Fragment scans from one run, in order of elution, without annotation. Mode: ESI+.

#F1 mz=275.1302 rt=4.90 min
STRONG, 30-100%: [120.953 189.130 222.198 239.200 257.205 257.274]

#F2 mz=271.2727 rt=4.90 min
MEDIUM, 5-30%: [189.230]
STRONG, 30-100%: [83.082 173.087 211.215 229.211 230.226 235.211 240.227 252.203 254.149 271.271]

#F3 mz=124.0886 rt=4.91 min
MEDIUM, 5-30%: [123.094]
STRONG, 30-100%: [124.041 124.089]

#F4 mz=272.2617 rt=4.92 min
MEDIUM, 5-30%: [85.062 169.086 211.036 211.199 240.232]
STRONG, 30-100%: [230.222 272.258]

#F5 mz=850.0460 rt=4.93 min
WEAK, 0-5%: [236.966 451.964 543.991]
MEDIUM, 5-30%: [175.989 245.939 246.924 247.925 248.911 299.925 319.932 320.921 321.148 359.946 431.936 523.958 563.950 563.994 583.974 675.976 809.004]
STRONG, 30-100%: [808.000 850.050]

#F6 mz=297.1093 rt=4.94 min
MEDIUM, 5-30%: [105.070 135.118 142.935 163.146 174.134 196.218 221.225 236.132 277.212 279.137 280.241 281.178]
STRONG, 30-100%: [104.962 107.082 175.112 211.075 219.219 240.228 257.256 262.225 279.191 279.230]

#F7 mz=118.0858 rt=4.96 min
WEAK, 0-5%: [89.037]
STRONG, 30-100%: [118.085]

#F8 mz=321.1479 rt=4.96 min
WEAK, 0-5%: [159.093]
MEDIUM, 5-30%: [97.104 115.075 125.935 131.091 139.145 149.093 191.053 197.134 205.164 237.226 257.182 276.234 279.103]
STRONG, 30-100%: [321.150]

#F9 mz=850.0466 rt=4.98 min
WEAK, 0-5%: [247.002 248.921 256.969 269.951 319.936 328.971 337.956 359.952 431.977 523.952 543.964 578.319 583.977 695.979]
MEDIUM, 5-30%: [245.937 299.163 299.927 655.968 675.978 809.004]
STRONG, 30-100%: [808.002 850.047]

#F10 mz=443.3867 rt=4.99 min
MEDIUM, 5-30%: [127.074 163.115 173.072 197.080 227.137 233.197 234.176 247.233 249.050 322.307 323.304 338.302 341.327 342.305 351.144 356.167 369.155 374.165 375.172 415.205]
STRONG, 30-100%: [340.320 443.382]

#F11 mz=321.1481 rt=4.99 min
MEDIUM, 5-30%: [95.089 100.119 112.125 125.132 126.138 137.099 185.124 197.084 231.169 239.139 257.181 303.225 305.225]
STRONG, 30-100%: [321.152]

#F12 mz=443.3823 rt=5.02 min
MEDIUM, 5-30%: [155.110 163.112 173.113 202.145 227.138 249.134 256.161 273.137 295.180 305.269 322.316 339.324 341.322 351.150 367.287 368.060 374.169 387.150 427.323]
STRONG, 30-100%: [340.320 404.121 443.384]

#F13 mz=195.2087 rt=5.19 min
MEDIUM, 5-30%: [83.082 85.098 97.099 101.060 107.050 111.120 112.122 139.150 149.056 189.000]
STRONG, 30-100%: [167.072 168.069]

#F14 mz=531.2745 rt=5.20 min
MEDIUM, 5-30%: [111.042 118.082 120.090 133.065 151.111 159.110 169.140 184.096 199.105 216.096 239.238 247.127 249.184 263.129 275.251 277.109 307.126 327.267 397.211 412.178 531.272]
STRONG, 30-100%: [119.085]

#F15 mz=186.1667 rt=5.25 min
WEAK, 0-5%: [125.099]
MEDIUM, 5-30%: [101.081 111.084 130.118 134.013 142.121 154.117 156.138 170.155 182.154 184.174]
STRONG, 30-100%: [114.090 128.107 186.167]

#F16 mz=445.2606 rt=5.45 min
WEAK, 0-5%: [133.088 195.122 209.040 211.173 327.236 350.307 351.157 361.174 366.320 367.335 397.205]
MEDIUM, 5-30%: [151.095 306.273 307.275 349.301]
STRONG, 30-100%: [305.268]

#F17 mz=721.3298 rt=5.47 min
WEAK, 0-5%: [189.163 192.146 217.137 258.160 314.343 475.258 617.030 685.437]
MEDIUM, 5-30%: [268.262 307.209 313.320 328.254 329.262 337.110 347.231 371.262 408.116 408.214 429.190 445.164]
STRONG, 30-100%: [327.251 407.202]

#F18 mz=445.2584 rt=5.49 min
WEAK, 0-5%: [100.045 107.065 129.092 163.159 170.085 199.210 231.050 242.139 313.219 351.123 351.154 368.261 369.173 373.250 387.179]
MEDIUM, 5-30%: [133.086 151.096 195.124 306.277 349.290 385.224]
STRONG, 30-100%: [305.267]

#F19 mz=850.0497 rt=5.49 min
WEAK, 0-5%: [245.936 246.921 299.923 368.986 388.982 471.944 523.959 543.951 543.977 563.970 635.959]
MEDIUM, 5-30%: [327.252 371.278 407.208 451.230 451.952 655.972 675.982 676.979 809.007 850.049]
STRONG, 30-100%: [808.003]

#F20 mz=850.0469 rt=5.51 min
WEAK, 0-5%: [237.112 299.925 328.254 408.207 451.235 523.963 543.945 635.958 695.977 809.989]
MEDIUM, 5-30%: [227.924 248.914 317.934 327.251 359.943 371.274 407.207 563.966 675.981 808.993]
STRONG, 30-100%: [808.001 850.045]

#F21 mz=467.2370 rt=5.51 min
WEAK, 0-5%: [183.103 218.169 238.132 305.261 307.282 314.036 324.307 348.221 361.230 409.102 409.206 423.181 424.171 425.181 429.195 433.269 449.281 465.268]
MEDIUM, 5-30%: [328.251 408.199]
STRONG, 30-100%: [327.250 407.202]

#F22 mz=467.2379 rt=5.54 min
WEAK, 0-5%: [118.087 229.151 329.258 361.228 423.169 429.187]
MEDIUM, 5-30%: [328.255 385.288 408.209 424.174]
STRONG, 30-100%: [327.249 407.206]

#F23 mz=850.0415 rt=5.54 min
WEAK, 0-5%: [236.960 328.259 350.311 359.944 366.319 467.190 467.242 635.973 695.991 810.004]
MEDIUM, 5-30%: [327.249 372.279 407.201 408.222 451.229 452.237 543.960 675.978 809.011]
STRONG, 30-100%: [371.275 807.999 850.050]

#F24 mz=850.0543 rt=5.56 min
WEAK, 0-5%: [349.283 367.315 387.239 451.964 468.196 583.975 655.962]
MEDIUM, 5-30%: [319.937 327.251 366.323 372.276 407.207 446.282 452.236 467.203 675.973 808.999 809.988 850.044]
STRONG, 30-100%: [371.275 451.232 807.996]

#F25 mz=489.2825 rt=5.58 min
WEAK, 0-5%: [133.086 177.116 243.225 393.317 394.319]
MEDIUM, 5-30%: [195.122 350.298 410.354 429.250]
STRONG, 30-100%: [349.296]

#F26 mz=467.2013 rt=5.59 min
WEAK, 0-5%: [211.135 225.114 251.082 371.271 403.255 465.291]
MEDIUM, 5-30%: [171.017 189.040 247.159 255.162 273.171 317.200 343.219 361.231 385.226 385.296 388.254 405.252 406.253 407.255]
STRONG, 30-100%: [387.251 467.194]

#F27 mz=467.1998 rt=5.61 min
MEDIUM, 5-30%: [175.110 211.134 219.180 229.145 233.065 245.144 251.200 255.172 267.162 273.172 291.188 301.046 349.291 385.297 386.286 388.254 389.248 405.245 405.291 422.357]
STRONG, 30-100%: [387.254 467.194]

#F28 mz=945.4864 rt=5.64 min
WEAK, 0-5%: [339.157 349.183 357.158 372.277 406.166 413.281 417.305 454.383 495.263 519.228 519.256 566.278 867.513 912.532]
MEDIUM, 5-30%: [518.249 865.518 866.519 943.977]
STRONG, 30-100%: [371.276 415.303 416.304 517.243]

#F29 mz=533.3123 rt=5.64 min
WEAK, 0-5%: [134.088 155.176 169.089 193.017 195.126 199.205 239.117 243.239 262.113 283.176 307.184 341.172 371.170 395.318 455.242]
MEDIUM, 5-30%: [133.089 239.146 394.328 454.372 455.391 473.281]
STRONG, 30-100%: [393.322]

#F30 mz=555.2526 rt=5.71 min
WEAK, 0-5%: [131.974 228.162 251.087 283.186 299.191 304.225 383.263 387.232 475.250]
MEDIUM, 5-30%: [189.039 233.072 234.071 273.179 317.197 431.272 473.354 476.295 477.288 477.331 553.353]
STRONG, 30-100%: [475.303 555.255]

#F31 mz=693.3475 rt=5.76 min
WEAK, 0-5%: [131.069 155.176 199.209 213.046 243.231 265.162 287.259 309.188 341.265 574.406 592.414 616.465]
MEDIUM, 5-30%: [89.060 133.086 177.112 221.135 459.278 573.404 615.468]
STRONG, 30-100%: [613.449 614.455 693.350]

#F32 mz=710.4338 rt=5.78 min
MEDIUM, 5-30%: [109.065 111.116 133.083 134.079 177.109 201.104 221.139 243.239 245.154 251.104 272.215 317.172 367.199 377.109 381.140 411.176 443.211 569.427 613.458 614.466 631.482]
STRONG, 30-100%: [630.472]

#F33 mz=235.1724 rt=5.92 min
WEAK, 0-5%: [205.086]
MEDIUM, 5-30%: [163.147 179.108 191.176]
STRONG, 30-100%: [235.169]

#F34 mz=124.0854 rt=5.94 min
MEDIUM, 5-30%: [116.974]
STRONG, 30-100%: [124.087]

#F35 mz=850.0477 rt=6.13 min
WEAK, 0-5%: [236.964 248.916 256.969 328.966 350.986 359.943 431.951 449.959 452.957 471.958 544.970 564.958 583.965 696.968 810.001]
MEDIUM, 5-30%: [451.952 543.960 563.974 675.979 809.007]
STRONG, 30-100%: [808.006 850.052]

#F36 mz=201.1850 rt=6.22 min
MEDIUM, 5-30%: [83.051 101.056 150.136]
STRONG, 30-100%: [201.182]

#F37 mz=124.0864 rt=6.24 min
MEDIUM, 5-30%: [123.959 124.035]
STRONG, 30-100%: [124.087]

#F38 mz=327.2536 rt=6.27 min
MEDIUM, 5-30%: [223.123 309.219 310.233]
STRONG, 30-100%: [93.066 117.048 125.134 147.118 157.118 163.069 189.120 211.240 217.192 231.142 235.207 265.214 267.142 267.263 278.224 279.220 309.242 312.229 325.247]

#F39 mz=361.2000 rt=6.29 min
WEAK, 0-5%: [89.056 186.074 281.206 345.269 356.784]
MEDIUM, 5-30%: [111.113 133.082 149.135 181.161 232.080 254.149 265.244 282.245 302.169 343.235]
STRONG, 30-100%: [281.242]

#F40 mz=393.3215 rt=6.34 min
WEAK, 0-5%: [235.136]
MEDIUM, 5-30%: [113.138 149.023 177.111 178.108 195.121 199.203 225.055 225.148 227.200 237.181 243.232 279.159 347.280 349.297 353.179 357.273 377.273 377.333]
STRONG, 30-100%: [133.087 239.148 393.326]

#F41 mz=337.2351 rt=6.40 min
WEAK, 0-5%: [84.996 85.097 161.012 181.145 245.183 289.189 291.160]
MEDIUM, 5-30%: [113.131 141.172 165.061 263.128 314.138]
STRONG, 30-100%: [337.233]

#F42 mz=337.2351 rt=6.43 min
WEAK, 0-5%: [85.101 127.145 193.121 235.166 248.232 279.092 331.137]
MEDIUM, 5-30%: [185.117]
STRONG, 30-100%: [337.233]

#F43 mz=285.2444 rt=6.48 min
MEDIUM, 5-30%: [244.229]
STRONG, 30-100%: [83.085 95.086 96.085 102.062 109.100 121.106 122.103 125.094 135.113 161.130 192.184 196.176 210.120 221.220 226.228 231.151 257.248 261.243 266.255 267.195 267.225]

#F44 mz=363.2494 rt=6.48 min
STRONG, 30-100%: [75.006 195.131 253.251 303.287 305.133 326.904 344.285 359.079 361.198]

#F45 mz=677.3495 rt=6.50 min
WEAK, 0-5%: [93.072 107.065 157.103 177.110 239.086 250.181 257.070 293.144 299.273 325.272 366.261 415.261 421.198 483.303 558.406 575.423 576.420 578.425 598.446]
MEDIUM, 5-30%: [557.403 597.453]
STRONG, 30-100%: [677.352]

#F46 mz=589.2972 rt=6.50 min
WEAK, 0-5%: [133.089 134.086 183.211 256.194 267.113 381.283 469.330 510.349]
MEDIUM, 5-30%: [107.084 139.111 177.111 203.109 243.128 271.272 315.294 327.213 336.234 421.347 510.409 569.375]
STRONG, 30-100%: [509.404 589.301]

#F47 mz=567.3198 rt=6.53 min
MEDIUM, 5-30%: [95.078 121.099 127.008 133.086 139.052 171.076 197.184 211.251 254.227 321.293 325.270 359.315 383.201 397.241 456.352 489.372 490.376 532.346 552.404 565.355]
STRONG, 30-100%: [487.362 488.364]

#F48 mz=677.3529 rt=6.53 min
MEDIUM, 5-30%: [107.084 123.112 126.082 242.087 277.148 280.276 281.249 288.173 295.107 299.256 309.133 322.206 325.234 325.270 363.280 435.348 557.406 573.404 598.460 675.404]
STRONG, 30-100%: [597.463 677.362]

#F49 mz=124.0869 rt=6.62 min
WEAK, 0-5%: [124.032]
MEDIUM, 5-30%: [123.963 124.053]
STRONG, 30-100%: [124.087]

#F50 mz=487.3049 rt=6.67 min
WEAK, 0-5%: [133.086 195.120 197.227 349.324 393.353 427.266]
MEDIUM, 5-30%: [151.097 348.317 391.340 408.363]
STRONG, 30-100%: [347.314]

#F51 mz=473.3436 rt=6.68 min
WEAK, 0-5%: [89.058 133.086 177.113 196.124 197.223 393.343]
MEDIUM, 5-30%: [195.123 391.340 392.343 471.231]
STRONG, 30-100%: [473.342]

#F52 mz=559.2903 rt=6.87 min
WEAK, 0-5%: [89.058 133.083 177.112 221.138 239.086 283.174 284.181 285.277 329.307 439.339 440.341 455.332 479.326 481.395 497.402]
MEDIUM, 5-30%: [480.395]
STRONG, 30-100%: [479.393 559.286]

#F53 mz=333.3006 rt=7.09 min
MEDIUM, 5-30%: [85.097 89.058 95.081 113.128 134.068 134.082 141.153 185.191 190.127 257.248 271.257 315.269 329.943 331.215 331.262]
STRONG, 30-100%: [99.117 133.082 151.095 152.100 239.235 313.270 314.277]

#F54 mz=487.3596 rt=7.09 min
MEDIUM, 5-30%: [111.114 139.107 149.087 196.129 197.114 209.152 227.094 245.126 255.229 260.144 265.175 299.294 343.327 375.153 405.356 406.351 407.320 485.108 485.323]
STRONG, 30-100%: [195.124 485.251 487.355]

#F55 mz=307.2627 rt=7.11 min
MEDIUM, 5-30%: [93.068 121.099 123.110 127.077 133.093 137.130 145.102 165.125 165.162 173.126 226.183 233.231 237.187 241.220 243.210 261.213 262.229 265.212 290.294 305.250]
STRONG, 30-100%: [95.085 307.260]

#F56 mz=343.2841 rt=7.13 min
MEDIUM, 5-30%: [95.082 121.103 129.124 135.120 136.123 137.116 137.134 149.131 161.137 163.074 163.144 234.226 240.156 269.248 326.274 327.270 341.271]
STRONG, 30-100%: [233.225 240.232 251.236 252.244 325.272]

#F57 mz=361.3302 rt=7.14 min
WEAK, 0-5%: [139.149 338.149]
MEDIUM, 5-30%: [89.058 133.084 152.098 155.175 169.199 211.250 233.223 271.220 301.147 303.147 345.276 359.215]
STRONG, 30-100%: [151.097]

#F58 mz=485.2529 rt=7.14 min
WEAK, 0-5%: [89.059 121.096 142.940 177.114 184.948 196.125 227.126 234.931 317.243 355.241 405.301 406.285 406.355 407.368 409.288 410.365 482.303 482.813 483.041]
MEDIUM, 5-30%: [195.121 405.357]
STRONG, 30-100%: [485.249]

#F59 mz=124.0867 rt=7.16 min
MEDIUM, 5-30%: [123.095]
STRONG, 30-100%: [124.086]

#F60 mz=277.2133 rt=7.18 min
WEAK, 0-5%: [138.051 139.050 205.081 239.003]
MEDIUM, 5-30%: [91.051 121.104 122.059 181.119 233.130 261.170]
STRONG, 30-100%: [277.213]

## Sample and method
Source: Homo sapiens
Instrument: maXis
Preparation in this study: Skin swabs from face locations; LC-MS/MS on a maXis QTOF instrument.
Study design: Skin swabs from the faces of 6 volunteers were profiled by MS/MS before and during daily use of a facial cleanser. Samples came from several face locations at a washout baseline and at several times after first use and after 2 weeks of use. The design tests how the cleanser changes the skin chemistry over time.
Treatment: Colgate facial cleanser
Time: day 14, 24 hours after use
Material: facial skin swab
Data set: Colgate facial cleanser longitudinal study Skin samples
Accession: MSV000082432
